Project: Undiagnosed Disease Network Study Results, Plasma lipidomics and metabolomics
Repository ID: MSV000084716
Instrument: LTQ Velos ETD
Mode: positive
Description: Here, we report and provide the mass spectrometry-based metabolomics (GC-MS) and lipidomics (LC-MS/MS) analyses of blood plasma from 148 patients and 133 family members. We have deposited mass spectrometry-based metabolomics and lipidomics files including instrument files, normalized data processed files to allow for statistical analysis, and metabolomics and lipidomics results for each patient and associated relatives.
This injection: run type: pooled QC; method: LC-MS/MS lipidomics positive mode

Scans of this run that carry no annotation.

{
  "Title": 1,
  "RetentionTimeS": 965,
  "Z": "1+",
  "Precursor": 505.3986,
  "ms2": [[155.1290,43],[213.0829,54],[215.1321,54],[257.2455,52],[261.3216,45],[277.1754,47],[291.2458,61],[293.2928,44],[307.1638,42],[311.3489,45],[319.2451,45],[331.3747,47],[334.9748,42],[343.2884,50],[361.3543,58],[375.2680,67],[391.3863,108],[403.3466,57],[405.2662,105],[417.4126,150],[427.3994,48],[428.4565,67],[431.0865,69],[445.3655,366],[446.3920,96],[447.3573,187],[458.9785,53],[460.3771,54],[461.4377,121],[469.4401,159],[470.3127,86],[486.8127,333],[487.4565,1000],[488.3256,488],[496.1815,84],[497.0486,143]]
}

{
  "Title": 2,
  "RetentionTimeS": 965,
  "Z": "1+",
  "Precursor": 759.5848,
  "ms2": [[123.0408,77],[137.0573,38],[149.0448,89],[184.0730,1000],[185.0767,111],[222.0844,39],[227.9749,29],[249.9368,32],[250.1284,41],[281.0501,80],[281.1002,33],[282.3120,31],[299.0615,73],[300.0661,38],[334.1357,33],[359.0278,60],[415.0232,33],[425.0925,39],[493.4766,48],[612.3594,36],[639.4432,102],[640.4497,68],[666.6530,38],[699.4658,93],[700.4700,53],[713.2863,41],[729.7667,37]]
}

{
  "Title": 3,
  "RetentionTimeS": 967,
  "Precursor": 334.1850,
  "ms2": [[97.0713,183],[101.0922,200],[111.1521,140],[113.1412,188],[115.0505,249],[125.1379,139],[131.0794,59],[139.1174,50],[141.1857,45],[149.1184,113],[153.1320,39],[159.1901,35],[161.2102,34],[165.2037,44],[167.1571,149],[169.1198,216],[171.1869,167],[180.1324,59],[187.2029,74],[190.2139,63],[215.2522,287],[220.2811,48],[235.2004,37],[241.1789,80],[243.0139,107],[257.2505,63],[259.1429,40],[274.3217,81],[276.1797,50],[288.3218,49],[289.3152,69],[292.2738,48],[298.3524,114],[299.1842,226],[316.1360,458],[317.1624,1000]]
}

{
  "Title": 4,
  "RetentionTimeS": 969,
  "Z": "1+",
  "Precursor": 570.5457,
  "ms2": [[121.1163,39],[123.1544,48],[135.1120,79],[137.1263,41],[149.1231,49],[153.1280,22],[163.1898,25],[207.1982,36],[225.2126,454],[254.2897,207],[271.3223,74],[272.3185,1000],[328.3556,148],[496.5677,122],[514.6231,34],[553.4976,37]]
}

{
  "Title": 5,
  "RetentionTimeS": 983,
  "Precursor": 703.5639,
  "ms2": [[184.0711,1000],[185.0515,202],[186.0099,36],[684.6100,117],[685.6309,54]]
}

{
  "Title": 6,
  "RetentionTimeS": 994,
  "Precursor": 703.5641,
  "ms2": [[184.0743,1000],[185.0518,254],[186.0920,61],[684.7106,79],[685.7123,119]]
}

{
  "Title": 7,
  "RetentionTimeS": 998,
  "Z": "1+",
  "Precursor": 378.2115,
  "ms2": [[99.0104,525],[111.1323,205],[113.0959,222],[115.0763,271],[117.1263,65],[123.1349,158],[131.1301,81],[137.0985,96],[139.1663,54],[141.0954,211],[153.1917,70],[155.1234,131],[157.0301,302],[159.1200,101],[169.1755,54],[171.1634,94],[179.1935,52],[191.2194,47],[193.2051,45],[195.0963,59],[203.1687,51],[231.1787,50],[248.2045,258],[287.1619,44],[289.3067,110],[301.2260,53],[315.1559,88],[318.0912,303],[319.1932,55],[320.1284,97],[333.1354,58],[342.1768,69],[343.1557,177],[359.3686,116],[360.3065,1000],[361.2947,563]]
}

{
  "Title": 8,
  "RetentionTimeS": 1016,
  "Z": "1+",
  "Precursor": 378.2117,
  "ms2": [[101.1291,172],[109.1304,192],[113.1088,369],[123.1101,300],[125.1451,148],[129.0830,84],[139.1298,106],[141.1579,328],[157.1254,366],[159.0714,89],[171.0688,132],[179.1515,68],[181.1116,64],[195.2370,112],[220.2135,63],[231.1035,90],[238.2645,55],[248.2538,403],[259.1757,97],[264.1926,58],[266.2349,51],[277.1130,63],[289.3536,99],[295.2124,58],[315.2436,58],[318.1918,289],[319.3005,77],[320.3776,86],[332.2603,84],[333.3465,59],[342.3130,91],[343.2634,300],[359.3233,182],[360.2378,1000],[361.1938,782],[363.2549,55]]
}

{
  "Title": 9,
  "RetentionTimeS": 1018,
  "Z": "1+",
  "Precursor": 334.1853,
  "ms2": [[97.0702,334],[99.1187,128],[101.0770,378],[109.0951,165],[111.0338,232],[113.0845,263],[115.1311,137],[123.1126,134],[125.1304,93],[131.0265,52],[137.0663,60],[139.1144,54],[147.0546,85],[149.1341,254],[155.1329,118],[157.1477,117],[161.1917,49],[165.0071,49],[167.1184,101],[169.1312,305],[171.1598,313],[179.0447,64],[211.1636,53],[215.1528,225],[225.2541,94],[229.0665,74],[243.0652,64],[252.2305,51],[257.1008,76],[271.1642,52],[276.1162,142],[278.1661,56],[298.3228,72],[299.1868,148],[316.2088,1000],[317.2267,919]]
}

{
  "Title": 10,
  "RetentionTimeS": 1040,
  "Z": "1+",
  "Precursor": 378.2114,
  "ms2": [[97.0431,375],[99.0656,558],[101.1274,206],[109.1416,69],[111.1308,213],[113.0191,276],[115.1332,406],[123.1451,220],[139.1709,52],[141.0388,199],[142.1725,106],[151.1952,115],[157.1314,376],[169.1732,75],[181.1915,62],[185.1845,52],[195.0550,138],[196.2230,81],[220.2584,54],[226.2812,71],[231.2899,102],[237.0260,79],[248.1709,345],[262.2465,62],[276.1722,73],[290.2585,80],[311.1608,54],[318.3229,275],[320.3257,127],[322.3737,69],[334.4030,88],[343.2592,138],[355.3303,77],[360.3193,1000],[361.2198,654],[368.3040,57]]
}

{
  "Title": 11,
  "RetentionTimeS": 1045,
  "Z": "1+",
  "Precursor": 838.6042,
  "ms2": [[184.0657,35],[269.1162,27],[445.5339,20],[478.3806,24],[502.4657,74],[524.4387,123],[536.6116,24],[584.5417,36],[631.6960,26],[653.1559,30],[653.7680,624],[655.5016,64],[694.5651,24],[698.2990,48],[708.6208,30],[738.6150,24],[741.2090,21],[743.2327,21],[764.5505,26],[778.6343,210],[779.6600,166],[780.7258,1000],[791.8199,47],[802.6827,95],[803.7617,111],[804.7741,20],[808.6898,33],[818.5983,36],[820.0872,29],[820.7734,85],[821.7609,53],[829.8056,22]]
}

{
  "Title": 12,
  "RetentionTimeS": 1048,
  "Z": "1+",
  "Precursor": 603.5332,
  "ms2": [[133.1140,8],[135.0784,17],[137.0666,10],[145.1538,8],[147.0932,9],[149.1751,12],[151.1286,8],[161.1653,17],[163.1324,21],[165.1439,6],[175.2174,24],[177.1566,13],[189.2402,15],[199.1413,8],[203.2421,7],[235.2296,6],[245.2474,30],[249.2505,17],[255.3041,5],[263.2332,131],[267.2253,61],[283.2308,6],[301.2581,13],[319.2717,153],[321.3127,8],[325.3763,8],[341.3151,13],[529.4839,42],[543.4832,6],[547.5989,19],[567.4894,6],[573.3737,17],[585.4860,30],[586.4034,10],[603.5386,1000]]
}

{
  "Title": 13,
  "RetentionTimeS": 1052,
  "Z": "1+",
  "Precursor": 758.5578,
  "ms2": [[184.0713,1000],[185.0469,197],[186.0440,41],[698.5734,38],[699.5717,43]]
}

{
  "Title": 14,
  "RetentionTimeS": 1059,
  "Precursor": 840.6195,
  "ms2": [[478.4910,28],[501.4052,21],[502.3420,167],[584.3543,44],[654.5384,55],[655.5834,177],[657.5045,197],[700.2151,20],[701.3054,31],[719.6310,21],[742.5999,34],[778.6800,26],[779.6730,20],[780.6014,151],[781.5868,403],[782.6291,1000],[804.5998,88],[805.5172,78],[822.7734,114],[823.7126,61]]
}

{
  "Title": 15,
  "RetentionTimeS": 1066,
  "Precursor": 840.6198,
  "ms2": [[412.3372,59],[502.3633,369],[521.9623,57],[570.2165,43],[580.5240,44],[584.3943,44],[595.5854,70],[599.7401,192],[653.5208,48],[655.6180,343],[657.5670,194],[682.6665,64],[684.6797,80],[698.7104,57],[701.5962,45],[738.4587,69],[742.8004,51],[750.3806,53],[755.6183,160],[763.6867,49],[764.7223,67],[766.6608,45],[769.6793,49],[779.7034,55],[780.6088,273],[781.5906,781],[782.6995,1000],[787.6209,143],[795.5370,50],[797.2278,117],[804.7622,202],[805.6159,117],[806.7261,51],[808.6624,92],[822.7203,285],[823.7073,192]]
}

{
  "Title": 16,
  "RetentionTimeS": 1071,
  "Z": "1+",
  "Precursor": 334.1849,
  "ms2": [[97.1236,202],[101.1068,386],[109.1205,115],[113.1093,260],[123.1209,103],[125.1386,123],[127.1440,41],[131.0789,97],[139.1254,41],[149.1603,174],[153.1833,99],[157.1890,230],[163.1097,74],[164.1767,48],[167.1986,136],[169.1323,202],[171.1816,291],[187.1637,67],[204.2379,80],[215.1169,388],[222.2194,41],[229.0587,47],[246.2028,42],[247.2873,53],[257.1013,81],[258.2643,53],[274.2857,122],[276.2637,50],[280.9703,43],[287.9112,50],[292.6870,70],[298.3474,168],[299.2159,190],[306.3752,81],[316.3265,833],[317.2420,1000]]
}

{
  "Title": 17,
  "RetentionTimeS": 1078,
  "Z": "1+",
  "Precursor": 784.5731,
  "ms2": [[184.0903,1000],[185.0317,163],[186.0500,24],[724.5663,153],[725.5621,95]]
}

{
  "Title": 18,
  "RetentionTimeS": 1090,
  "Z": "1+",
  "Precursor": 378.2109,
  "ms2": [[85.1075,89],[89.0698,51],[95.0178,134],[97.0840,418],[99.0714,421],[101.1236,296],[109.1423,75],[113.0719,290],[123.0790,253],[124.1130,74],[125.0378,63],[137.1133,71],[141.0270,199],[142.0964,108],[157.0166,327],[159.0279,62],[195.1316,61],[196.1523,64],[221.1260,64],[231.1642,66],[248.1641,268],[289.2649,54],[290.1609,90],[295.1877,56],[303.1430,69],[315.3340,55],[318.1964,205],[320.2094,137],[321.2933,55],[327.0433,73],[332.2458,113],[333.7351,57],[343.3224,177],[359.4065,193],[360.2634,867],[361.1803,1000]]
}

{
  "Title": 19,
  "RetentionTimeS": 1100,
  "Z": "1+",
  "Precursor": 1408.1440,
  "ms2": [[685.6820,26],[686.6772,31],[703.7582,877],[704.6443,1000],[705.5953,188],[717.7350,37],[718.7168,42],[886.7998,570],[887.7468,784],[888.6992,186]]
}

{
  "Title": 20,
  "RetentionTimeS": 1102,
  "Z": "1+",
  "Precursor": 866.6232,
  "ms2": [[523.5859,35],[524.6110,25],[806.8109,27],[807.7372,174],[808.7031,1000],[828.7740,128],[829.8173,26],[848.7497,80],[849.6636,48]]
}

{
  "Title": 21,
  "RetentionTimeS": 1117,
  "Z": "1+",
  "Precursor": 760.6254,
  "ms2": [[146.9817,100],[184.0732,303],[185.0768,65],[186.0776,27],[537.5696,22],[555.5811,22],[577.5623,1000],[701.5549,502],[760.6292,41]]
}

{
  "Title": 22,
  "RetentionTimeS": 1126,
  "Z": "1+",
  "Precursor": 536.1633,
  "ms2": [[147.0655,105],[149.0447,573],[167.0551,89],[221.0842,144],[223.0633,123],[225.0427,44],[239.0944,54],[281.0506,1000],[299.0612,910],[326.9653,111],[341.0174,146],[344.9760,219],[355.0695,34],[359.0280,146],[415.0360,581],[503.1077,31]]
}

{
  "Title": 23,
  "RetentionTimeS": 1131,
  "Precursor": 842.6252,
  "ms2": [[184.1459,28],[526.4576,26],[657.6741,71],[659.6440,38],[782.8524,52],[783.7200,375],[784.7424,467],[804.7065,1000],[805.7404,261],[813.6455,22],[824.8835,25]]
}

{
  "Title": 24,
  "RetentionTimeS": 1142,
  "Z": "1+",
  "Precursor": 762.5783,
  "ms2": [[124.9996,36],[184.0731,1000],[185.0767,437],[186.0774,430],[187.0808,87]]
}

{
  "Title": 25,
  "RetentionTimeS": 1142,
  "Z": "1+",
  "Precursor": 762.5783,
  "ms2": [[184.0875,1000],[185.0504,505],[186.0525,547],[187.0595,116]]
}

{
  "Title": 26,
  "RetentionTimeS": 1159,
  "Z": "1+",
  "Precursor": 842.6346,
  "ms2": [[130.8615,44],[139.9520,37],[146.9814,362],[148.9525,39],[168.1488,36],[168.8366,38],[184.0730,547],[205.1655,32],[205.1759,33],[210.1850,37],[234.8371,40],[244.0052,41],[276.7726,48],[321.6960,39],[444.4932,42],[463.7293,38],[637.5196,140],[659.5002,1000],[738.8578,43],[783.4969,143]]
}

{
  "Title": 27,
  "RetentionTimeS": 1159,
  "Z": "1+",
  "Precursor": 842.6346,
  "ms2": [[659.6075,125],[783.5798,1000],[784.6905,553]]
}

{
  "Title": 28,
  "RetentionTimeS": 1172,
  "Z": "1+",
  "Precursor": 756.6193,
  "ms2": [[124.9996,23],[184.0730,1000],[185.0767,313],[186.0773,217],[187.0808,25]]
}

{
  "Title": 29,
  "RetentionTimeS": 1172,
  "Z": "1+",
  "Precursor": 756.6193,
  "ms2": [[184.0615,1000],[185.0670,310],[186.0577,177],[631.6374,22],[632.6299,20]]
}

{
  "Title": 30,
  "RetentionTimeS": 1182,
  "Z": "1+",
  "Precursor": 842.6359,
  "ms2": [[184.0815,259],[528.5504,21],[550.5438,50],[657.7890,28],[659.6260,59],[768.0031,36],[782.7137,161],[783.6959,1000],[784.7568,953],[785.9739,27],[804.8423,27],[806.7739,27],[824.7556,37]]
}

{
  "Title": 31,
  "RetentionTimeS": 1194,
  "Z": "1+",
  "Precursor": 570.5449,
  "ms2": [[121.1633,37],[123.1239,46],[135.1096,99],[137.1629,45],[149.1863,51],[153.1340,24],[163.2015,31],[207.2323,36],[215.1329,26],[225.2180,409],[254.3108,189],[272.3124,1000],[283.2314,29],[328.3639,141],[514.4781,30],[535.4888,21],[552.4755,44],[553.4943,209],[561.8615,30]]
}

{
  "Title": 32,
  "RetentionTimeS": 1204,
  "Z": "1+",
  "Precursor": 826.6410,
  "ms2": [[184.0803,207],[279.1436,228],[280.2661,59],[462.4508,216],[463.3625,118],[464.3715,267],[468.2933,95],[517.4781,55],[552.3923,47],[601.5935,68],[618.3506,60],[629.5082,52],[641.7545,77],[643.5126,176],[671.5821,61],[685.6295,147],[696.6313,70],[741.6245,50],[753.4097,46],[764.5530,133],[766.6577,321],[767.6401,1000],[768.7474,573],[774.6494,47],[782.6788,90],[783.8724,61],[790.6619,107],[791.7228,247],[795.0024,146],[797.0074,72],[797.7888,80],[800.6234,52],[808.0225,184],[808.8012,420],[809.7740,168],[817.6706,45]]
}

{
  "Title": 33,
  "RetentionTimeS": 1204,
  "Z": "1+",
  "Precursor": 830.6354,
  "ms2": [[104.1065,30],[146.9814,183],[184.0730,598],[185.0766,47],[188.1271,23],[212.1505,22],[216.9333,26],[311.2914,23],[445.2685,65],[504.3457,26],[625.5282,29],[646.5496,136],[647.4358,105],[647.5595,1000],[702.4520,21],[725.2886,22],[759.1184,22],[770.5496,25],[771.5531,265]]
}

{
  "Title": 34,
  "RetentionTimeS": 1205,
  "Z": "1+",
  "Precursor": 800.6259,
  "ms2": [[184.0574,1000],[185.0773,182],[186.1050,54],[464.3710,94],[465.3380,31],[490.4200,78],[611.6581,25],[675.5729,30],[676.5940,66],[740.6206,50],[741.6620,130],[742.6112,91],[756.6448,43],[770.4733,41],[771.3516,174],[782.6836,38]]
}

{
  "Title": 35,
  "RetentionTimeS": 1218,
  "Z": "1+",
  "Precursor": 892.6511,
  "ms2": [[490.4724,33],[760.8572,33],[761.7044,141],[832.6392,43],[833.6262,92],[834.7060,1000],[835.3848,30],[874.7526,57],[875.7481,26]]
}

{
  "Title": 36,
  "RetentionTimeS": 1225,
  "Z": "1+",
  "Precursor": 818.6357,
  "ms2": [[184.1176,123],[478.2721,20],[504.5257,33],[676.2180,20],[690.1818,29],[758.6730,37],[759.6207,216],[760.6821,1000]]
}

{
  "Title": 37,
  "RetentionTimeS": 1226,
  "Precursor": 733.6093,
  "ms2": [[184.0728,1000],[185.0765,265],[186.0772,106]]
}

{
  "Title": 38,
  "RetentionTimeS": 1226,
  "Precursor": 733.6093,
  "ms2": [[184.0711,1000],[185.0503,324],[186.0756,134],[609.5599,23],[715.6662,178]]
}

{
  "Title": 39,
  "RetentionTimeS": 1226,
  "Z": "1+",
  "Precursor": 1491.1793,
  "ms2": [[731.7451,535],[732.7308,331],[745.7595,39],[746.8149,21],[760.7336,739],[761.7161,475],[774.7134,78],[775.7471,47],[943.8213,1000],[944.8094,730]]
}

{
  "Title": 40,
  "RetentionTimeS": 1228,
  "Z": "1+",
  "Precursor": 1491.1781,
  "ms2": [[731.1322,34],[731.7781,475],[745.8326,34],[760.7411,705],[761.3997,20],[774.7792,81],[943.8043,1000]]
}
